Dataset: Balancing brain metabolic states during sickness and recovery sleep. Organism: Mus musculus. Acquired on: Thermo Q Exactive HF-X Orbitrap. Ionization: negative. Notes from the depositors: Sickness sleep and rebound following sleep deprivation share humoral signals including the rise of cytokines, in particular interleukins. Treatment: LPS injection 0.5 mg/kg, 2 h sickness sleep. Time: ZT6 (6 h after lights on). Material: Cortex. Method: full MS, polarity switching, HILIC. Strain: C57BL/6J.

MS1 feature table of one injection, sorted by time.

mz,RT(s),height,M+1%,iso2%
248.080,79,2.7e6,23,-
253.217,79,1.6e6,20,-
107.036,79,1.4e6,-,-
82.041,79,1.4e6,-,-
132.057,79,1.3e6,-,-
91.030,79,1.2e6,-,-
163.063,79,1.1e6,-,-
92.025,79,1.1e6,-,-
145.052,79,1.0e6,-,-
136.051,79,9.8e5,-,-
133.052,79,9.6e5,-,-
148.052,79,9.5e5,-,-
110.036,79,9.3e5,-,-
120.057,79,8.9e5,-,-
111.056,79,8.6e5,-,-
147.068,79,8.1e5,-,-
150.067,79,7.6e5,-,-
81.046,79,7.0e5,-,-
447.134,79,6.4e5,23,-
186.078,79,6.4e5,-,-
124.052,79,5.8e5,-,-
157.052,79,5.7e5,-,-
130.041,79,5.6e5,-,-
267.233,79,5.5e5,-,-
122.036,79,5.4e5,-,-
97.041,79,5.2e5,-,-
105.046,79,5.2e5,-,-
138.067,79,4.9e5,-,-
131.036,79,4.9e5,-,-
118.041,79,4.9e5,-,-
134.036,79,4.9e5,-,-
295.228,79,4.8e5,-,-
162.067,79,4.8e5,-,-
149.047,79,4.5e5,-,-
107.025,79,4.0e5,-,-
502.294,79,3.8e5,-,-
295.137,79,3.4e5,-,-
82.030,79,3.4e5,-,-
121.041,79,3.3e5,-,-
134.072,79,3.3e5,-,-
